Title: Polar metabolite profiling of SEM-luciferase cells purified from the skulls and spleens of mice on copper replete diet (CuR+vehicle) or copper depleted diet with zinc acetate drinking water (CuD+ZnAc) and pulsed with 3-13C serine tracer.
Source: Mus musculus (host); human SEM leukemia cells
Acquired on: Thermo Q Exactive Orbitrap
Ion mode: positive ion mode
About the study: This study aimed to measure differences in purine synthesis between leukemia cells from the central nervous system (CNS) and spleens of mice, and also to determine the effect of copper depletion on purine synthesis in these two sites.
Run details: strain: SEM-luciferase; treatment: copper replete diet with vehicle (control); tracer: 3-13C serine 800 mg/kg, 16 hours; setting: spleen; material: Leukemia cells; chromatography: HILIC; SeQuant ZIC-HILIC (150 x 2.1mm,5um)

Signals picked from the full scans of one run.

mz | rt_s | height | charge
104.110 | 483 | 8.5e6 | -
136.061 | 485 | 7.4e6 | 1
215.068 | 486 | 3.2e6 | -
169.058 | 486 | 2.5e6 | -
664.082 | 487 | 4.5e7 | 1
101.071 | 487 | 4.2e6 | -
104.079 | 487 | 2.8e6 | -
148.060 | 488 | 1.0e7 | -
458.075 | 488 | 3.2e6 | 1
598.065 | 488 | 2.6e6 | -
723.081 | 488 | 2.1e6 | 1
120.065 | 489 | 1.6e7 | -
522.087 | 489 | 5.5e6 | 1
914.118 | 489 | 4.0e6 | 1
708.098 | 489 | 3.7e6 | 1
583.081 | 489 | 3.0e6 | -
465.070 | 489 | 2.4e6 | -
647.101 | 489 | 2.2e6 | -
833.116 | 489 | 1.7e6 | 1
84.044 | 490 | 2.2e7 | -
108.011 | 490 | 5.1e6 | -
789.099 | 490 | 5.1e6 | 1
398.011 | 490 | 5.1e6 | 1
523.014 | 490 | 5.1e6 | -
773.045 | 490 | 4.0e6 | 1
127.021 | 490 | 3.9e6 | -
518.059 | 490 | 2.9e6 | -
147.068 | 490 | 2.1e6 | -
104.078 | 490 | 2.0e6 | -
273.011 | 490 | 1.7e6 | -
126.021 | 492 | 4.4e8 | 1
123.055 | 492 | 1.5e7 | -
582.557 | 492 | 3.8e6 | 2
645.064 | 492 | 3.3e6 | 2
520.051 | 492 | 3.1e6 | 2
770.082 | 492 | 2.0e6 | 1
251.030 | 493 | 7.6e7 | 1
501.036 | 493 | 3.3e7 | 1
376.032 | 493 | 1.7e7 | 1
626.047 | 493 | 1.7e7 | 1
167.048 | 493 | 8.4e6 | 1
751.063 | 493 | 7.2e6 | 1
148.003 | 493 | 6.2e6 | -
707.573 | 493 | 2.5e6 | 1
133.060 | 493 | 2.0e6 | -
130.044 | 494 | 2.0e6 | -
123.055 | 495 | 1.4e7 | 1
143.048 | 495 | 3.5e6 | -
147.071 | 495 | 3.4e6 | -
876.081 | 495 | 2.7e6 | 1
171.076 | 496 | 1.1e7 | 1
552.049 | 496 | 4.7e6 | 1
147.082 | 496 | 4.3e6 | -
104.110 | 496 | 3.9e6 | -
126.025 | 496 | 2.4e6 | -
378.027 | 496 | 2.2e6 | -
130.049 | 497 | 3.6e8 | 1
147.076 | 498 | 6.4e8 | 1
84.044 | 498 | 2.4e7 | -
101.071 | 498 | 7.8e6 | -
148.073 | 500 | 4.8e6 | -
141.018 | 500 | 2.0e6 | -
177.039 | 501 | 1.1e7 | 1
194.065 | 501 | 2.5e6 | -
368.063 | 501 | 1.9e6 | -
473.091 | 502 | 1.2e7 | 1
144.982 | 504 | 1.9e6 | -
104.110 | 505 | 2.3e6 | -
361.166 | 505 | 1.8e6 | -
87.055 | 506 | 4.0e6 | -
204.042 | 506 | 2.0e6 | -
361.040 | 508 | 1.9e6 | -
333.072 | 509 | 1.6e8 | 1
133.060 | 510 | 7.9e7 | 1
134.044 | 510 | 5.8e6 | -
139.122 | 510 | 4.8e6 | -
116.034 | 510 | 4.7e6 | 1
102.127 | 510 | 4.0e6 | 1
326.094 | 510 | 3.8e6 | 1
88.039 | 510 | 2.8e6 | -
346.004 | 510 | 2.7e6 | -
308.086 | 510 | 1.7e6 | -
537.007 | 511 | 2.8e6 | 1
290.077 | 511 | 2.5e6 | 1
177.086 | 511 | 2.2e6 | -
293.088 | 512 | 1.6e7 | 1
84.044 | 513 | 4.4e7 | -
105.110 | 513 | 1.6e7 | -
252.102 | 514 | 1.9e6 | -
148.053 | 516 | 9.5e6 | -
355.052 | 516 | 5.0e6 | 1
148.051 | 516 | 3.2e6 | -
273.067 | 516 | 2.8e6 | -
84.044 | 517 | 6.0e7 | 1
315.068 | 517 | 9.3e6 | 1
131.033 | 517 | 3.1e6 | -
491.070 | 517 | 2.5e6 | 1
130.054 | 517 | 1.7e6 | -
148.060 | 518 | 1.5e9 | 1
102.055 | 518 | 5.0e7 | 1
149.057 | 518 | 5.7e6 | -
440.056 | 518 | 3.3e6 | 1
130.044 | 518 | 1.9e6 | -
118.061 | 519 | 2.8e6 | -
154.074 | 519 | 2.8e6 | -
184.059 | 519 | 1.7e6 | -
149.063 | 520 | 8.8e7 | 1
148.068 | 520 | 4.7e6 | -
148.011 | 520 | 2.7e6 | -
132.054 | 520 | 2.3e6 | -
647.112 | 520 | 2.2e6 | 1
315.055 | 521 | 3.4e7 | 1
462.094 | 521 | 2.0e7 | 1
76.039 | 521 | 1.1e7 | -
184.063 | 521 | 6.9e6 | -
478.069 | 521 | 2.9e6 | -
498.103 | 522 | 1.3e7 | 1
530.089 | 522 | 4.7e6 | -
516.119 | 522 | 4.0e6 | 1
185.070 | 522 | 3.7e6 | -
184.005 | 522 | 1.9e6 | -
206.053 | 524 | 1.2e7 | 1
184.064 | 524 | 7.5e6 | -
124.999 | 525 | 4.6e6 | -
184.072 | 526 | 1.0e9 | 1
367.120 | 526 | 6.0e7 | 1
387.120 | 526 | 4.9e6 | 1
399.107 | 527 | 1.8e7 | 1
106.049 | 527 | 1.3e7 | 1
238.040 | 527 | 6.1e6 | 1
548.108 | 527 | 3.1e6 | 1
421.088 | 527 | 2.5e6 | -
216.060 | 528 | 9.0e7 | 1
431.093 | 528 | 7.3e6 | 1
262.043 | 528 | 5.4e6 | -
126.102 | 528 | 3.8e6 | -
198.052 | 529 | 7.3e6 | 1
144.065 | 529 | 7.1e6 | -
126.021 | 530 | 1.1e7 | -
118.086 | 530 | 8.4e6 | -
104.107 | 532 | 1.3e8 | -
84.044 | 532 | 2.0e7 | -
88.039 | 532 | 1.0e7 | -
162.075 | 533 | 2.7e7 | 1
134.044 | 534 | 8.3e7 | 1
399.122 | 534 | 2.9e7 | 1
144.065 | 534 | 1.0e7 | 1
720.092 | 534 | 9.0e6 | 1
113.070 | 534 | 8.9e6 | 1
116.070 | 534 | 5.4e6 | -
116.034 | 534 | 5.1e6 | 1
74.023 | 534 | 2.9e6 | -
115.086 | 534 | 2.4e6 | -
198.084 | 534 | 2.4e6 | -
176.102 | 536 | 1.7e8 | 1
159.076 | 536 | 1.4e8 | 1
688.102 | 536 | 3.1e7 | 1
837.119 | 536 | 3.1e6 | 1
177.100 | 536 | 2.3e6 | -
306.064 | 537 | 5.0e6 | 1
680.131 | 537 | 3.2e6 | 1
630.049 | 537 | 2.5e6 | 1
345.993 | 540 | 1.9e6 | -
505.039 | 541 | 4.9e8 | 1
527.017 | 541 | 1.2e7 | 1
298.085 | 541 | 7.5e6 | 1
98.984 | 544 | 9.3e6 | -
354.995 | 545 | 1.5e7 | 1
140.010 | 545 | 5.5e6 | -
102.055 | 545 | 4.4e6 | -
306.047 | 545 | 2.3e6 | 1
526.992 | 545 | 2.1e6 | 1
859.044 | 545 | 2.1e6 | 1
173.020 | 546 | 2.9e7 | 1
102.127 | 546 | 4.5e6 | -
345.018 | 546 | 2.6e6 | 1
336.126 | 546 | 2.4e6 | 1
315.068 | 548 | 8.7e6 | 1
358.990 | 548 | 5.4e6 | 1
195.002 | 548 | 3.3e6 | 1
448.022 | 549 | 2.3e6 | -
139.122 | 552 | 7.4e6 | -
308.052 | 552 | 3.9e6 | 1
112.050 | 552 | 3.1e6 | 1
250.086 | 552 | 2.2e6 | 1
431.047 | 553 | 9.0e6 | 1
130.158 | 553 | 4.6e6 | -
489.085 | 554 | 2.0e7 | 1
130.049 | 554 | 1.5e7 | -
102.127 | 554 | 5.7e6 | -
245.107 | 556 | 5.6e6 | 1
114.091 | 556 | 1.7e6 | -
293.088 | 557 | 3.6e7 | 1
325.029 | 557 | 2.1e7 | 1
176.055 | 557 | 3.4e6 | 1
138.054 | 557 | 3.3e6 | -
256.088 | 558 | 6.1e6 | 1
130.158 | 558 | 4.5e6 | -
131.117 | 558 | 2.9e6 | -
611.068 | 558 | 2.8e6 | 1
752.040 | 559 | 2.9e6 | 1
347.009 | 559 | 2.0e6 | -
428.011 | 560 | 1.5e8 | 1
212.041 | 560 | 7.7e6 | 1
449.993 | 560 | 7.2e6 | 1
855.037 | 560 | 6.3e6 | 1
166.070 | 560 | 2.5e6 | -
123.055 | 561 | 4.3e6 | -
104.107 | 564 | 3.1e8 | 1
204.085 | 565 | 2.5e7 | 1
138.054 | 565 | 1.1e7 | 1
186.075 | 565 | 1.1e7 | 1
348.054 | 565 | 6.5e6 | -
630.037 | 565 | 5.4e6 | 1
144.065 | 565 | 3.9e6 | -
422.013 | 565 | 3.2e6 | -
168.065 | 565 | 2.0e6 | -
260.045 | 565 | 1.8e6 | 1
608.054 | 566 | 6.7e7 | 1
139.122 | 566 | 7.5e6 | -
625.081 | 566 | 5.1e6 | 1
404.987 | 566 | 3.9e6 | 1
239.027 | 566 | 2.3e6 | 1
104.107 | 567 | 3.2e8 | 1
615.121 | 567 | 3.0e6 | 1
137.045 | 568 | 7.9e6 | -
130.159 | 568 | 4.3e6 | -
102.127 | 569 | 5.8e6 | -
104.110 | 569 | 2.3e6 | -
324.045 | 569 | 1.8e6 | -
749.076 | 570 | 1.4e7 | 1
569.022 | 570 | 1.2e7 | 1
890.098 | 572 | 5.9e6 | 1
710.041 | 572 | 4.3e6 | 1
104.103 | 572 | 2.4e6 | -
102.127 | 573 | 5.3e6 | -
231.093 | 573 | 4.4e6 | -
130.159 | 574 | 5.0e6 | -
325.078 | 575 | 2.9e6 | -
371.017 | 575 | 1.8e6 | 1
305.016 | 577 | 7.0e6 | 1
847.092 | 577 | 6.4e6 | 1
142.026 | 578 | 2.4e8 | 1
283.036 | 578 | 2.0e8 | 1
424.042 | 578 | 8.6e7 | 1
490.044 | 578 | 5.7e7 | 1
349.038 | 578 | 4.4e7 | 1
565.050 | 578 | 3.1e7 | 1
137.045 | 578 | 2.6e7 | 1
631.058 | 578 | 2.4e7 | 1
706.069 | 578 | 1.4e7 | 1
143.029 | 578 | 8.8e6 | -
772.080 | 578 | 8.2e6 | 1
277.130 | 578 | 5.6e6 | 1
913.103 | 578 | 3.7e6 | 1
446.021 | 578 | 3.0e6 | 1
776.580 | 578 | 3.0e6 | 2
809.586 | 578 | 2.6e6 | 2
880.097 | 578 | 1.9e6 | 2
739.074 | 578 | 1.8e6 | 2
697.068 | 578 | 1.7e6 | 1
104.103 | 580 | 1.7e6 | -
142.020 | 581 | 1.7e6 | -
164.008 | 583 | 8.2e6 | -
147.076 | 583 | 4.2e6 | -
663.026 | 587 | 2.0e6 | -
102.127 | 590 | 8.0e6 | 1
293.088 | 590 | 6.1e6 | -
235.088 | 590 | 1.9e6 | -
104.107 | 592 | 1.8e8 | -
139.122 | 593 | 7.2e6 | -
465.049 | 593 | 3.6e6 | 1
112.050 | 593 | 2.1e6 | -
102.127 | 595 | 7.6e6 | -
647.424 | 595 | 6.2e6 | 1
263.116 | 596 | 5.3e6 | 1
335.060 | 597 | 3.9e6 | 1
338.062 | 601 | 9.0e6 | 1
223.072 | 606 | 9.9e6 | 1
112.050 | 611 | 3.4e6 | 1
447.042 | 612 | 3.6e7 | 1
324.045 | 612 | 1.7e7 | 1
588.053 | 612 | 3.9e6 | 1
346.025 | 612 | 2.1e6 | 1
499.993 | 612 | 2.0e6 | 1
482.967 | 612 | 1.9e6 | 1
130.158 | 613 | 4.7e6 | -
139.122 | 622 | 7.2e6 | -
88.112 | 623 | 4.5e6 | -
589.010 | 628 | 2.6e6 | 1
708.048 | 628 | 1.9e6 | 1
404.987 | 629 | 3.2e7 | 1
584.054 | 629 | 2.3e7 | 1
567.028 | 629 | 1.9e6 | 1
136.061 | 635 | 1.3e7 | -
348.054 | 635 | 3.7e6 | -
507.970 | 636 | 2.0e8 | 1
529.936 | 636 | 2.2e7 | 1
422.013 | 636 | 1.6e7 | -
570.965 | 636 | 1.5e7 | 1
428.011 | 636 | 6.7e6 | -
588.975 | 636 | 5.4e6 | 1
648.988 | 636 | 3.5e6 | -
911.977 | 636 | 2.7e6 | -
627.915 | 636 | 2.6e6 | 1
291.120 | 636 | 1.9e6 | -
104.107 | 637 | 1.1e8 | -
364.048 | 639 | 1.1e7 | 1
74.096 | 641 | 5.8e6 | -
423.017 | 641 | 1.7e6 | -
136.061 | 642 | 1.4e7 | 1
139.122 | 642 | 6.5e6 | -
104.107 | 644 | 1.4e8 | 1
177.050 | 644 | 4.8e6 | 1
134.044 | 644 | 4.3e6 | 1
105.110 | 645 | 9.4e6 | -
104.107 | 647 | 1.3e8 | 1
139.122 | 647 | 7.2e6 | -
142.026 | 647 | 5.1e6 | -
130.159 | 647 | 4.1e6 | -
277.094 | 657 | 6.2e6 | 1
123.055 | 657 | 3.6e6 | -
74.096 | 658 | 6.7e6 | -
305.086 | 661 | 2.4e6 | 1
242.636 | 662 | 4.8e6 | 2
404.003 | 666 | 1.5e7 | 1
746.065 | 677 | 4.4e6 | 1
238.033 | 677 | 2.1e6 | 1
175.143 | 683 | 2.3e6 | 1
709.901 | 687 | 3.8e6 | -
710.045 | 687 | 3.6e6 | 1
710.188 | 687 | 3.1e6 | 1
828.226 | 687 | 1.9e6 | -
590.055 | 687 | 1.8e6 | 1
203.148 | 688 | 2.1e7 | 1
709.758 | 689 | 2.8e6 | 1
710.331 | 689 | 2.2e6 | -
613.125 | 690 | 2.4e7 | 1
249.066 | 698 | 2.8e6 | 1
263.080 | 698 | 2.2e6 | 1
621.410 | 703 | 1.8e6 | -
444.006 | 706 | 1.4e7 | 1
484.946 | 708 | 4.2e7 | 1
501.972 | 708 | 3.1e7 | 1
547.937 | 708 | 6.7e6 | 1
506.912 | 708 | 5.0e6 | 1
523.938 | 708 | 2.5e6 | 1
506.926 | 708 | 2.2e6 | -
338.328 | 712 | 1.8e6 | -
365.030 | 713 | 4.1e6 | -
361.023 | 713 | 2.2e6 | -
266.959 | 717 | 3.4e6 | -
340.987 | 717 | 2.0e6 | -
828.058 | 717 | 1.8e6 | -
483.962 | 728 | 2.4e7 | 1
505.928 | 728 | 2.8e6 | -
464.052 | 734 | 9.7e6 | 1
263.080 | 734 | 1.7e6 | 1
306.081 | 735 | 6.7e6 | 1
189.159 | 741 | 6.1e6 | 1
369.231 | 741 | 2.1e6 | 1
424.079 | 745 | 2.1e6 | 1
74.096 | 750 | 6.6e6 | -
133.097 | 757 | 4.3e6 | 1
191.138 | 757 | 3.1e6 | 1
116.070 | 759 | 5.4e6 | 1
250.032 | 768 | 2.4e6 | 1
523.964 | 769 | 1.9e7 | 1
161.128 | 784 | 2.6e6 | 1
130.086 | 811 | 1.9e6 | -
367.116 | 815 | 1.1e7 | 1
380.111 | 815 | 1.9e6 | 1
344.042 | 816 | 3.0e7 | 1
665.094 | 816 | 1.3e7 | 1
360.016 | 816 | 4.4e6 | 1
194.044 | 816 | 2.6e6 | 1
258.053 | 816 | 1.7e6 | 1
322.063 | 817 | 9.1e7 | 1
304.055 | 817 | 9.3e6 | 1
276.062 | 817 | 3.1e6 | 1
286.046 | 817 | 2.1e6 | 1
212.053 | 817 | 2.0e6 | 1
246.175 | 818 | 4.7e6 | 1
468.153 | 820 | 3.8e6 | 1
104.107 | 821 | 2.8e6 | -
147.112 | 825 | 5.8e7 | 1
130.086 | 825 | 1.5e7 | 1
139.122 | 825 | 6.1e6 | -
155.126 | 825 | 4.3e6 | -
148.115 | 825 | 3.9e6 | 1
137.103 | 825 | 2.0e6 | -
160.075 | 825 | 1.9e6 | -
188.175 | 830 | 3.1e6 | 1
146.165 | 831 | 2.0e6 | -
74.096 | 849 | 6.1e6 | -
175.118 | 859 | 1.1e8 | 1
139.122 | 859 | 5.0e6 | -
185.126 | 860 | 1.8e7 | -
74.096 | 880 | 5.6e6 | -
189.134 | 882 | 2.6e6 | 1
74.096 | 929 | 6.9e6 | -
74.096 | 954 | 6.6e6 | -
74.096 | 1008 | 5.4e6 | -
74.096 | 1022 | 5.4e6 | -
